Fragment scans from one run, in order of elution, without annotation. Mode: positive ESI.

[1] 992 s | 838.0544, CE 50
   m/z (Th)  norm. int.
   110.0716         100
   129.1026          51
   205.0634          37
   637.9066          36
   303.9137          36

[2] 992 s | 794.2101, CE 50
   m/z (Th)  norm. int.
   110.0714         100
   157.2549          63
   356.1188          61

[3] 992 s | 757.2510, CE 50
   m/z (Th)  norm. int.
   654.3605         100
   553.3113          41
   538.2252          38
   637.3273          26

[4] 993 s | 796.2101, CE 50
   m/z (Th)  norm. int.
   438.8844         100

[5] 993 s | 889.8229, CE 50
   m/z (Th)  norm. int.
   654.3622         100
   886.7196          59
   696.3636          50

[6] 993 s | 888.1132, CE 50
   m/z (Th)  norm. int.
   110.0712         100
   129.1024          61
   120.0810          44
   499.6728          30
   159.1648          29
   110.1327          27

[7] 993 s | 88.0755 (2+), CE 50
   m/z (Th)  norm. int.
    88.0757         100
    70.0651          44
    43.0179          18
   125.7385           8

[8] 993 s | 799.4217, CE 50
   m/z (Th)  norm. int.
   767.4378         100

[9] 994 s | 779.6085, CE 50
   m/z (Th)  norm. int.
   415.4636         100
   548.8678          89
   436.3007          87
   618.6953          85
   657.3817          84
   468.6094          79
   732.0967          79
   732.7610          78
   512.8904          77
   549.3597          77
   701.9352          76
   403.8683          75
   662.8008          74

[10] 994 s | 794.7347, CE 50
   m/z (Th)  norm. int.
   660.4777         100
   110.0711          79
    84.0808          71
   722.4873          64
   647.3286          63
   454.3661          60

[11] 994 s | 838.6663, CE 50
   m/z (Th)  norm. int.
   110.0715         100
   120.0805          58
   129.1029          37
   784.3588          32
   745.2992          30
   622.0790          30
   147.9510          27

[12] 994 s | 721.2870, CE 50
   m/z (Th)  norm. int.
   721.4858         100
  1684.9495          68
   898.4650          58
   730.1261          51

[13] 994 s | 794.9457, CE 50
   m/z (Th)  norm. int.
  1367.1775         100
  1120.2322          67

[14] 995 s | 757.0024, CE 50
   m/z (Th)  norm. int.
   654.3583         100
   553.3138          92
   636.8475          46
   671.8633          43
   467.1864          42
   466.2795          40
   554.2769          38
   445.2115          38
   637.3103          36

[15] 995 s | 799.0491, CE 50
   m/z (Th)  norm. int.
   768.4573         100
   654.3563          98
   767.4388          78
   758.6626          70

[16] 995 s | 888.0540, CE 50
   m/z (Th)  norm. int.
   649.0879         100
   532.2307          99

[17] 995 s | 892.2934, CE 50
   m/z (Th)  norm. int.
   767.4448         100
   654.3578          60
   866.4808          50
   749.4329          42
   831.4577          38
   887.7062          38
   840.8149          38
   553.3122          37
   813.4014          37
   772.4231          36
   497.2141          34
   524.2393          34
   611.6526          32
   503.1041          32
   656.3585          30

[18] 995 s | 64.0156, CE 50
   m/z (Th)  norm. int.
    51.3742         100
    59.7114          98
    61.4767          97
    60.3788          95

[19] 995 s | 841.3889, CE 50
   m/z (Th)  norm. int.
   767.4420         100
   654.3568          96
   553.3101          49
   467.1899          42
   772.4235          42
   768.4427          41
   637.3279          37
   538.2276          36
   655.3631          36
   820.4902          32
   749.4362          32
   693.3761          31
   772.9305          31
   656.3704          29
   524.2479          24
   773.4299          23
   813.4266          23
   400.1593          22
   728.9011          20
   405.2238          19
   755.4265          19
   803.4422          19

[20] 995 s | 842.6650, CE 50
   m/z (Th)  norm. int.
   654.3610         100
   767.4465          58
   749.4462          48
   637.3335          46
   467.1858          38
   806.5198          37
   415.1662          34
   528.2430          34
   425.2141          29

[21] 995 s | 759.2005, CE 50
   m/z (Th)  norm. int.
   654.3717         100
   493.3864          87

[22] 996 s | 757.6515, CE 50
   m/z (Th)  norm. int.
   654.3615         100
   524.2491          47
   428.2469          43
   655.3664          42
   653.3555          34

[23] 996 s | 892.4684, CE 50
   m/z (Th)  norm. int.
   767.4420         100
   654.3563          89
   553.3109          77
   405.2191          66
   768.4418          52
   594.3785          51
   750.4113          50
   502.0142          45

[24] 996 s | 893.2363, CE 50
   m/z (Th)  norm. int.
   654.3628         100
   767.4388          83
   524.2504          50
   837.4285          45
   827.1627          42
   446.5248          40
   567.8663          38

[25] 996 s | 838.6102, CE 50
   m/z (Th)  norm. int.
   110.0714         100
   120.0800          30
   817.1750          28
   329.1182          26
   820.5451          26
   267.8423          26

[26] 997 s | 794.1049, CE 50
   m/z (Th)  norm. int.
   110.0715         100
    84.0806          83
   212.9659          82
   459.2735          82
   466.3163          81
   201.0948          76
    84.9569          73

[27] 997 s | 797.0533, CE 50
   m/z (Th)  norm. int.
   654.3573         100
   767.4401          82
   553.3098          49
   768.4451          43
   467.1863          33
   636.8495          30
   772.9231          28
   538.2275          27
   637.3342          26
   772.4284          25
   524.2517          24
   749.4490          23
   466.2730          20
   769.4326          20
   656.3729          19
   775.4333          18
   708.3540          18
   546.2769          18
   656.8711          17
   655.3552          17
   417.2126          17
   693.3792          16

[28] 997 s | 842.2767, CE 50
   m/z (Th)  norm. int.
   767.4531         100
   654.3622          99
   750.9217          42
   768.4431          36
   655.3660          35
   593.3354          34

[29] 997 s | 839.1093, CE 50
   m/z (Th)  norm. int.
   110.0715         100
   129.1027          61
   120.0805          50
    93.0849          28

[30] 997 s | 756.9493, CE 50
   m/z (Th)  norm. int.
   654.3660         100
   553.3177          64
   547.6481          45
   467.1907          42
   637.3393          41
   577.3369          36
   494.0508          34

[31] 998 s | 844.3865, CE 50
   m/z (Th)  norm. int.
   577.8422         100

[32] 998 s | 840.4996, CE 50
   m/z (Th)  norm. int.
   767.4405         100
   654.3598          63
   820.4745          50
   554.2715          48

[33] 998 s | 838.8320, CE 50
   m/z (Th)  norm. int.
   110.0713         100
   120.0811          50
   646.8909          38

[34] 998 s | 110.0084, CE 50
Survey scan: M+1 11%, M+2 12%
   m/z (Th)  norm. int.
    41.1899         100
    64.6293          87

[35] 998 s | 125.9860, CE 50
   m/z (Th)  norm. int.
   108.0444         100
    84.9597          60
    91.1339          45
    63.6879          45

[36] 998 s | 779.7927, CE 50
   m/z (Th)  norm. int.
   698.5406         100
   547.1312          98

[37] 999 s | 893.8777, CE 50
   m/z (Th)  norm. int.
   891.3640         100
   767.4325          99
   654.3625          94
   554.2795          75
   727.6915          75

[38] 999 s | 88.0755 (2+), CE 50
   m/z (Th)  norm. int.
    88.0756         100
    70.0650          48
    43.0179          25
    70.4309           9
    94.0640           9

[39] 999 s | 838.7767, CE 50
   m/z (Th)  norm. int.
   110.0714         100
   129.1021          48
   120.0809          39
   127.5528          32
    91.4881          29
   108.1608          28

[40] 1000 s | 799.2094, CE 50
   m/z (Th)  norm. int.
   731.9927         100
   799.1998          94
   769.4539          81
   654.3526          81

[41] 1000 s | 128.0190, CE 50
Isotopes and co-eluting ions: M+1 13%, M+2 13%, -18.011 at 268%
   m/z (Th)  norm. int.
    82.0654         100
    55.0543          36
    57.9190          31

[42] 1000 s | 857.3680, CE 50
   m/z (Th)  norm. int.
   832.2508         100

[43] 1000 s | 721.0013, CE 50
   m/z (Th)  norm. int.
   601.2026         100

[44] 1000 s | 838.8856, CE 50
   m/z (Th)  norm. int.
   110.0717         100
   129.1024          56
   120.0808          40
   518.8995          31
   124.8844          28

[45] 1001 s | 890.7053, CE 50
   m/z (Th)  norm. int.
   654.3552         100
   767.4359          72
   553.3137          48
   866.5114          39
   655.3623          36
   467.1869          36
   768.4472          33
   820.4778          31
   791.4105          26
   807.4288          26
   867.5005          24
   637.3335          23
   412.2233          23
   445.2105          22
   476.2607          21
   772.4193          21
   592.3199          21
   795.4208          20
   880.1648          20
   828.4413          20
   693.8871          20
   749.4508          20

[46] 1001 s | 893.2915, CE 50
   m/z (Th)  norm. int.
   654.3538         100
   760.3901          88
   767.4498          86
   488.6693          75
   493.2536          72
   628.3272          66

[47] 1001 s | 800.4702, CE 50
   m/z (Th)  norm. int.
   766.9850         100
   690.0016          99
   604.5903          98
   597.0386          94
   406.9625          91
   722.7462          91
   588.5072          91
   439.5850          89
   606.0765          82
   411.3796          82
   787.0218          80
   479.3965          78
   656.7979          78

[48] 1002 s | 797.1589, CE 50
   m/z (Th)  norm. int.
   767.4442         100
   654.3613          83
   768.4421          51
   693.3848          43
   553.3050          38
   467.1902          31
   655.3555          30
   772.4268          29
   749.4381          29
   708.3529          27
   453.2098          27
   763.4219          25
   466.2773          25
   494.2769          24
   656.3577          23
   795.4188          23
   566.3044          22
   618.3356          22
   554.2950          22
   694.4062          22
   449.2601          21
   665.3875          19

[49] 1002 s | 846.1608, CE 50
   m/z (Th)  norm. int.
   767.4537         100
   654.3510          94
   764.3958          91
   807.4198          86

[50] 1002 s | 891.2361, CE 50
   m/z (Th)  norm. int.
   767.4360         100
   654.3604          89
   553.3106          63
   772.9258          48
   820.4812          44
   400.1586          32
   655.3621          30
   768.4492          28
   453.2194          28
   749.4500          27
   866.5121          27
   777.4188          27
   467.1873          26
   445.2072          26
   864.4711          26
   622.3460          26
   808.4307          26
   653.3533          25
   554.2950          24
   829.4359          24
   867.5040          24
   590.3348          23

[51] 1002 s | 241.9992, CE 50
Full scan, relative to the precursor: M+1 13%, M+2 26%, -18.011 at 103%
   m/z (Th)  norm. int.
    97.6377         100
   206.5195          97
    54.2831          84
   200.8484          77
    74.1376          77

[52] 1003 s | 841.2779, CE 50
   m/z (Th)  norm. int.
   767.4424         100
   654.3577          99
   772.4215          78
   467.1893          52
   768.4452          50
   553.3101          49
   656.3696          47
   749.4421          42
   655.3539          38
   750.4295          36
   773.4310          36
   637.3358          33
   400.1654          31
   831.4561          30
   772.9343          29
   656.8740          29
   524.2471          27
   607.3643          26
   528.2453          26
   497.2167          24
   554.3004          24
   839.4257          23

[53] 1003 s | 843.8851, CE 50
   m/z (Th)  norm. int.
   654.3579         100
   538.2205          80
   607.3527          68
   820.4818          68
   767.4483          64

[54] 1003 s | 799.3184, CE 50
   m/z (Th)  norm. int.
   767.4497         100

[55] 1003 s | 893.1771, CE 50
   m/z (Th)  norm. int.
   654.3560         100
   484.2704          95
   767.4440          93
   749.4197          88
   795.4194          87
   849.4512          81

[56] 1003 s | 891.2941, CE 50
   m/z (Th)  norm. int.
   654.3521         100
   767.4438          97
   768.4400          42
   553.3113          36
   467.1846          35
   638.3345          33
   773.4340          33
   637.3418          30
   655.3588          29
   749.4478          25
   405.2263          24
   820.4716          23
   498.2182          23
   769.4594          23
   412.2273          23
   696.3825          23
   445.2056          22
   607.3452          22
   546.2691          22
   400.1632          20
   422.1802          19
   484.2854          19

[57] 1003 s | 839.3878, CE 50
   m/z (Th)  norm. int.
   110.0714         100
   129.1027          32
   365.7716          21
   123.8908          19

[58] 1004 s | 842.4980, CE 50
   m/z (Th)  norm. int.
   767.4467         100
   654.3585          87
   553.3093          43
   831.4579          41
   763.7115          35
   453.2151          33
   501.2671          31

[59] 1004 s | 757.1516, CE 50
   m/z (Th)  norm. int.
   430.5083         100
   634.6496          96

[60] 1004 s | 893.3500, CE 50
   m/z (Th)  norm. int.
   571.3008         100
   654.3530          95

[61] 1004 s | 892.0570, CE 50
   m/z (Th)  norm. int.
   654.3546         100
   767.4387          85
   795.4167          82
   524.2528          55
   553.3094          53
   866.5035          51
   847.4650          50
   554.2752          49
   813.4268          47
   467.1869          39
   553.4772          38
   564.2819          38
   536.2667          37

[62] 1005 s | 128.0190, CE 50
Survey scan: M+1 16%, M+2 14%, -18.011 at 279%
   m/z (Th)  norm. int.
    82.0652         100
    47.9019          35
    55.0541          34

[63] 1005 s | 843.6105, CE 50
   m/z (Th)  norm. int.
   767.4348         100
   654.3570          80
   827.9936          56

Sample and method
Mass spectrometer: Thermo Orbitrap Exploris 240
Run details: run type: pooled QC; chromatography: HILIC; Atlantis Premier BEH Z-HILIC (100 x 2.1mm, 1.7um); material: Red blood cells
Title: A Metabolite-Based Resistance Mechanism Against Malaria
